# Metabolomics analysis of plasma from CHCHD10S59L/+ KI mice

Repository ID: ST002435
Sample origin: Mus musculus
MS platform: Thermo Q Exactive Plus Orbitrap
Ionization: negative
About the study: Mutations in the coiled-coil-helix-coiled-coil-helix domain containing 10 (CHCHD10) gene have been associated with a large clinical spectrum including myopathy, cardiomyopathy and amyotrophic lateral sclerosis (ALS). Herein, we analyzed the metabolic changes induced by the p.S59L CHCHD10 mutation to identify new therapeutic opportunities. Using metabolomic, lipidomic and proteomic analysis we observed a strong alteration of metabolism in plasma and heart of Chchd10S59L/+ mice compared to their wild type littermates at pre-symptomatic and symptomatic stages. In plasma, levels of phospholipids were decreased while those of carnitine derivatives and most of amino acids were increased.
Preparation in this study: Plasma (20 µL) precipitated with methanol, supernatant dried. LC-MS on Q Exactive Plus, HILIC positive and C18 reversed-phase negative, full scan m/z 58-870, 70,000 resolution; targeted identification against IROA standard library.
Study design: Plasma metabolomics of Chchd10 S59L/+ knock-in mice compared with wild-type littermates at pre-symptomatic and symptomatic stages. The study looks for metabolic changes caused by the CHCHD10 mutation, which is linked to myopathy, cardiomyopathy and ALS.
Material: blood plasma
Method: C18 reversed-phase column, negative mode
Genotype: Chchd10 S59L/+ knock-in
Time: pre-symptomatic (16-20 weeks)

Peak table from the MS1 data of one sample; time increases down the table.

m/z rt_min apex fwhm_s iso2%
379.092 7.11 6.5e5 3 -
340.985 7.11 3.8e5 4 -
179.047 7.12 2.1e5 4 -
262.013 7.12 2.1e5 6 -
348.922 7.12 2.0e5 3 -
148.040 7.12 1.8e5 4 -
322.974 7.12 2.9e5 4 -
238.007 7.12 1.9e5 4 -
375.997 7.12 1.8e5 4 -
119.034 7.13 5.7e5 333 -
201.096 7.13 2.4e5 9 -
125.872 7.13 2.0e5 129 -
215.868 7.14 8.5e5 160 -
217.865 7.14 5.0e5 161 -
122.893 7.14 4.0e5 92 -
96.968 7.14 3.8e5 105 -
136.871 7.14 3.5e5 148 -
268.081 7.14 1.6e5 9 -
163.897 7.14 1.6e5 121 -
173.926 7.15 2.2e5 166 -
234.077 7.16 2.7e5 4 -
118.926 7.16 2.9e5 3 -
180.862 7.16 1.6e5 131 -
261.008 7.20 9.8e5 6 -
118.926 7.22 3.0e5 5 -
134.864 7.24 2.3e5 181 -
90.932 7.24 2.2e5 368 -
226.108 7.26 2.3e5 6 -
244.119 7.27 6.4e5 6 -
201.077 7.29 4.9e5 10 -
273.146 7.29 2.3e5 3 -
314.173 7.30 3.1e5 3 -
111.080 7.30 2.5e5 1 -
118.926 7.31 2.7e5 3 -
227.056 7.31 1.6e5 3 -
203.092 7.31 4.4e5 4 -
363.027 7.31 3.3e5 3 -
272.024 7.31 2.1e5 3 -
317.021 7.31 2.0e5 3 -
308.073 7.31 1.7e5 4 -
180.033 7.31 9.5e5 7 -
302.056 7.31 2.1e5 3 -
230.057 7.32 1.6e5 3 -
202.054 7.32 1.6e5 4 -
217.017 7.39 5.7e5 5 6
301.093 7.39 2.8e5 4 -
131.070 7.40 6.3e5 3 -
118.926 7.40 2.9e5 7 -
201.889 7.44 1.8e5 10 -
170.082 7.48 7.9e5 4 -
317.092 7.48 2.1e5 7 -
246.992 7.50 3.9e5 6 -
118.926 7.52 3.0e5 7 -
456.273 7.55 2.1e5 3 -
202.018 7.55 2.5e5 5 -
107.049 7.56 3.4e5 4 -
202.108 7.56 2.7e5 3 -
243.135 7.56 6.5e5 4 -
181.048 7.56 5.5e5 20 -
151.039 7.56 2.7e5 4 -
203.056 7.56 2.0e5 21 -
299.198 7.59 2.0e5 3 -
165.019 7.60 3.3e5 46 -
118.926 7.60 2.9e5 2 -
118.926 7.62 2.9e5 1 -
331.141 7.62 2.6e5 7 -
247.073 7.62 2.0e5 4 -
285.135 7.63 1.9e5 7 -
328.990 7.64 1.9e5 4 -
208.065 7.64 1.6e5 4 -
118.926 7.65 2.9e5 10 -
144.045 7.65 1.7e5 8 -
200.986 7.65 1.8e5 7 -
408.091 7.68 3.3e5 4 -
295.140 7.68 3.1e5 4 -
179.071 7.69 2.2e5 4 -
216.124 7.70 3.0e5 4 -
143.070 7.70 1.6e5 9 -
235.073 7.71 9.8e5 4 4
190.051 7.71 2.4e5 4 -
155.071 7.75 2.2e5 4 -
186.113 7.75 4.1e5 17 -
188.092 7.75 3.6e5 4 -
299.198 7.76 2.5e5 4 -
395.060 7.77 1.8e5 4 -
132.867 7.77 3.9e5 34 -
260.054 7.77 2.5e5 3 -
308.082 7.80 3.0e5 4 -
244.119 7.80 1.6e5 9 -
233.103 7.81 2.7e5 9 -
171.066 7.82 2.2e5 8 -
118.926 7.83 2.9e5 2 -
290.015 7.84 2.8e5 4 -
258.135 7.85 3.9e5 3 -
118.926 7.85 3.0e5 1 -
212.093 7.85 2.3e5 5 -
261.008 7.85 2.6e5 5 -
211.918 7.86 2.0e5 140 -
412.175 7.87 3.6e5 3 -
118.926 7.88 3.0e5 2 -
118.926 7.89 3.2e5 1 -
226.070 7.90 4.2e5 4 -
159.085 7.91 3.2e5 4 -
226.108 7.94 5.4e5 3 -
132.867 7.94 3.8e5 50 -
319.113 7.95 2.5e5 4 -
203.092 7.96 4.0e5 9 -
118.926 7.96 3.0e5 4 -
241.120 7.97 1.1e6 3 -
118.926 7.98 3.0e5 1 -
170.082 7.98 3.0e5 4 -
283.083 7.99 5.6e5 4 -
260.151 8.00 4.8e5 3 -
199.058 8.00 2.8e5 7 -
223.182 8.01 7.0e5 60 -
185.081 8.01 4.0e5 9 -
213.077 8.02 2.9e5 9 -
118.926 8.02 3.2e5 3 -
190.051 8.03 6.7e5 3 -
118.926 8.04 2.9e5 1 -
109.065 8.05 1.8e5 3 -
250.112 8.05 3.1e5 3 -
246.135 8.05 1.7e5 5 -
233.103 8.06 3.9e5 5 -
118.926 8.06 3.1e5 2 -
383.160 8.06 3.1e5 4 -
355.150 8.06 1.7e5 3 -
282.141 8.07 2.6e5 5 -
280.144 8.09 7.1e5 6 -
276.157 8.10 6.9e5 5 -
187.051 8.10 5.1e5 4 -
258.135 8.10 4.5e5 4 -
266.128 8.10 1.7e5 5 -
149.024 8.10 5.0e5 7 -
118.926 8.11 3.2e5 2 -
226.108 8.11 2.0e5 3 -
226.070 8.12 7.4e5 4 -
273.128 8.12 4.7e5 3 -
165.055 8.12 2.6e5 4 -
61.987 8.12 3.4e5 13 -
231.078 8.12 2.3e5 4 -
118.926 8.13 3.0e5 3 -
194.045 8.15 1.5e5 3 -
255.099 8.16 1.8e5 4 -
249.088 8.16 2.1e5 3 -
110.975 8.18 2.4e5 10 -
279.990 8.19 3.2e5 9 -
118.926 8.19 2.8e5 2 -
260.151 8.19 2.1e5 3 -
361.118 8.19 1.8e5 5 -
215.092 8.20 2.3e5 8 -
196.098 8.20 1.7e5 4 -
287.125 8.21 2.8e5 4 -
255.088 8.23 5.4e5 5 -
339.167 8.24 2.9e5 4 -
387.167 8.24 2.0e5 3 -
118.926 8.24 3.0e5 3 -
307.098 8.24 1.6e5 11 -
184.097 8.24 1.7e5 3 -
282.990 8.26 7.1e5 6 5
228.124 8.26 3.8e5 4 -
163.039 8.26 1.9e5 4 -
228.034 8.27 2.0e5 5 -
118.926 8.28 3.3e5 5 -
214.108 8.29 7.1e5 4 -
174.055 8.29 2.1e5 4 -
361.106 8.29 1.9e5 3 -
456.273 8.30 2.1e5 4 -
258.135 8.31 2.3e5 4 -
257.151 8.32 3.9e5 3 -
710.817 8.32 1.6e5 3 -
177.956 8.35 2.7e5 105 -
192.928 8.35 2.0e5 90 -
309.108 8.37 6.3e5 3 -
377.095 8.37 1.7e5 3 -
172.097 8.37 1.0e6 4 -
198.113 8.37 6.4e5 3 -
118.926 8.37 3.2e5 3 -
217.108 8.37 1.7e5 5 -
363.121 8.38 8.2e5 3 -
319.140 8.38 5.7e5 3 -
398.102 8.38 3.9e5 4 38
185.081 8.38 2.3e5 16 -
228.124 8.38 1.8e5 4 -
333.183 8.39 1.7e5 4 -
240.124 8.41 2.0e5 5 -
118.926 8.43 2.7e5 1 -
146.960 8.43 4.3e5 99 -
315.049 8.43 4.3e5 3 -
248.961 8.43 3.3e5 41 -
102.956 8.44 4.2e5 89 -
283.083 8.44 1.7e5 4 -
138.019 8.44 8.0e5 4 -
160.976 8.44 2.7e5 51 -
372.194 8.44 2.4e5 5 -
163.039 8.44 2.3e5 3 -
186.077 8.44 1.9e5 13 -
84.989 8.44 1.6e5 166 -
818.855 8.45 7.8e5 3 -
829.846 8.45 1.9e5 3 -
142.086 8.45 1.7e5 18 -
396.124 8.46 5.3e5 3 -
215.092 8.46 4.3e5 5 -
113.988 8.47 2.2e5 113 -
99.925 8.48 1.1e6 90 -
118.926 8.48 3.1e5 3 -
111.019 8.48 2.2e5 220 -
237.086 8.48 1.7e5 5 -
371.902 8.49 1.6e5 71 -
242.944 8.50 6.3e5 55 -
164.927 8.50 3.7e5 89 -
157.011 8.50 2.2e5 89 -
215.103 8.50 2.6e5 6 -
158.978 8.51 3.6e5 88 -
203.092 8.52 6.3e5 8 -
199.061 8.52 2.2e5 4 -
260.054 8.52 5.5e5 4 -
118.926 8.53 2.9e5 2 -
240.085 8.54 3.5e5 3 -
225.113 8.54 1.7e5 4 -
130.086 8.55 3.7e5 4 -
266.995 8.55 1.8e5 5 -
426.191 8.55 2.9e5 3 -
247.119 8.55 2.1e5 4 -
242.104 8.56 3.9e5 6 -
412.118 8.56 3.0e5 5 -
240.052 8.57 2.7e5 3 -
372.194 8.58 4.3e5 3 -
283.130 8.58 4.0e5 6 -
187.097 8.58 7.1e5 4 -
180.972 8.58 3.6e5 47 -
118.926 8.58 3.2e5 1 -
310.932 8.58 2.2e5 36 -
219.030 8.58 1.8e5 7 -
240.124 8.59 2.4e5 3 -
383.193 8.59 2.0e5 4 -
175.959 8.60 1.8e5 62 -
258.146 8.61 1.9e5 2 -
289.093 8.61 1.6e5 2 -
315.042 8.61 2.6e5 2 -
288.146 8.61 1.7e5 2 -
276.084 8.62 1.6e5 1 -
323.976 8.62 1.9e5 1 -
226.108 8.63 7.3e5 3 -
317.075 8.63 2.8e5 1 -
298.128 8.63 1.9e5 1 -
321.978 8.63 5.8e5 5 -
143.126 8.63 3.0e5 2 -
800.389 8.64 8.0e5 3 -
165.055 8.64 6.3e5 6 -
123.080 8.64 4.6e5 4 -
58.004 8.64 3.5e5 4 -
185.912 8.64 3.3e5 4 -
135.894 8.64 3.3e5 2 -
508.129 8.64 3.2e5 2 -
185.785 8.64 3.1e5 2 -
323.092 8.64 2.9e5 2 -
617.279 8.64 2.5e5 3 -
169.086 8.64 8.6e5 4 -
217.072 8.64 7.8e5 3 -
613.268 8.64 7.6e5 3 -
117.018 8.64 4.8e5 4 -
186.314 8.64 4.2e5 4 -
582.325 8.64 2.9e5 2 -
97.065 8.64 2.5e5 3 -
391.188 8.64 2.4e5 2 -
246.069 8.64 1.0e6 5 -
411.192 8.64 9.6e5 3 -
61.987 8.64 9.6e5 3 -
666.291 8.64 6.5e5 3 -
302.034 8.64 5.9e5 3 -
245.076 8.64 3.9e5 5 -
672.308 8.64 3.8e5 4 -
257.151 8.64 2.8e5 3 -
740.157 8.64 2.8e5 2 -
71.012 8.64 2.0e5 4 -
288.038 8.65 5.9e5 3 -
458.191 8.65 4.4e5 5 -
453.176 8.65 4.2e5 4 -
186.444 8.65 3.6e5 4 -
504.178 8.65 3.5e5 4 -
58.003 8.65 3.1e5 3 -
118.932 8.65 2.9e5 2 -
110.975 8.65 2.6e5 2 -
604.320 8.65 1.0e6 2 -
616.276 8.65 5.4e5 4 -
326.032 8.65 4.3e5 4 -
475.160 8.65 4.2e5 2 -
165.019 8.65 3.6e5 3 -
271.092 8.65 2.8e5 3 -
649.244 8.65 2.8e5 2 -
472.152 8.66 1.0e6 4 -
119.034 8.66 6.8e5 9 -
136.891 8.66 5.3e5 4 -
271.131 8.66 4.5e5 4 -
323.976 8.66 3.1e5 3 -
167.032 8.66 2.9e5 62 -
270.067 8.66 1.0e6 6 -
114.933 8.66 9.5e5 160 -
531.192 8.66 6.0e5 5 -
118.926 8.66 5.3e5 7 -
232.119 8.66 3.4e5 5 -
319.981 8.67 5.3e5 4 -
525.175 8.67 4.8e5 5 -
180.066 8.67 4.7e5 3 -
276.083 8.67 3.6e5 2 -
242.997 8.67 2.4e5 4 -
540.140 8.67 1.9e5 2 -
215.111 8.67 3.7e5 5 -
323.092 8.67 3.0e5 3 -
298.128 8.67 2.8e5 2 -
334.045 8.68 2.9e5 2 -
373.047 8.68 2.8e5 2 -
200.129 8.68 1.9e5 2 -
186.178 8.68 3.8e5 3 -
258.992 8.68 3.3e5 4 -
332.041 8.68 1.8e5 2 -
209.045 8.68 1.8e5 2 -
363.063 8.68 7.4e5 6 -
160.040 8.68 2.8e5 3 -
246.039 8.68 2.6e5 3 -
274.130 8.68 2.2e5 2 -
303.042 8.68 1.9e5 2 -
390.077 8.69 4.5e5 4 -
282.096 8.69 2.4e5 3 -
324.094 8.69 1.7e5 2 -
338.063 8.69 1.7e5 1 -
384.060 8.69 4.4e5 6 -
275.024 8.69 3.8e5 4 -
315.042 8.69 3.5e5 2 -
131.070 8.69 2.7e5 12 -
445.030 8.69 1.6e5 1 -
96.968 8.70 3.2e5 54 -
452.047 8.70 1.5e5 3 -
602.200 8.70 1.6e5 3 -
276.092 8.71 4.0e5 3 -
122.024 8.72 2.0e5 15 -
601.198 8.72 5.1e5 3 -
253.029 8.72 3.1e5 4 -
153.055 8.72 2.0e5 3 -
227.092 8.72 5.3e5 7 -
159.056 8.73 2.0e5 4 -
198.936 8.73 2.0e5 14 -
231.087 8.73 1.7e5 6 -
138.019 8.73 1.8e5 6 -
71.013 8.73 1.7e5 54 -
177.956 8.74 3.0e5 12 -
201.889 8.74 1.5e5 6 -
240.124 8.74 5.5e5 4 -
170.833 8.74 2.3e5 11 -
298.128 8.74 1.9e5 3 -
168.836 8.74 1.9e5 12 -
233.931 8.74 1.7e5 45 -
113.925 8.75 1.0e6 54 -
302.071 8.75 4.3e5 5 -
132.867 8.75 3.9e5 39 -
224.106 8.75 3.2e5 4 -
404.193 8.75 2.6e5 3 -
157.011 8.75 2.5e5 60 -
145.923 8.75 1.8e5 11 -
219.951 8.75 1.6e5 63 -
117.918 8.75 6.1e5 16 -
123.081 8.75 2.3e5 4 -
170.118 8.75 2.1e5 7 -
371.902 8.75 1.7e5 10 -
238.122 8.76 6.7e5 4 -
103.919 8.76 5.5e5 22 -
240.119 8.76 2.3e5 4 -
136.871 8.76 1.8e5 9 -
211.918 8.76 2.8e5 8 -
172.097 8.76 9.7e5 4 -
132.922 8.76 5.7e5 9 -
333.120 8.76 3.6e5 4 -
239.903 8.76 2.5e5 13 -
196.010 8.78 6.0e5 7 10
287.114 8.78 2.9e5 4 -
225.897 8.78 2.6e5 11 -
118.926 8.79 4.0e5 2 -
300.157 8.79 1.7e5 9 -
494.178 8.80 2.5e5 3 -
454.239 8.80 1.7e5 3 -
125.023 8.80 1.9e5 59 -
259.014 8.81 2.8e5 5 -
120.044 8.82 3.3e5 4 -
248.117 8.82 2.6e5 3 42
103.039 8.82 1.7e5 60 -
266.995 8.82 1.7e5 5 -
372.194 8.82 5.0e5 4 -
258.146 8.82 4.0e5 3 -
313.152 8.82 3.1e5 4 -
196.134 8.82 2.9e5 3 -
173.926 8.82 1.9e5 11 -
265.031 8.82 1.5e5 6 -
164.035 8.82 1.1e6 4 -
215.092 8.82 2.5e5 4 -
315.107 8.82 1.9e5 4 -
116.049 8.83 4.8e5 8 -
188.035 8.83 3.7e5 6 -
313.081 8.83 2.1e5 2 -
294.097 8.84 3.6e5 4 -
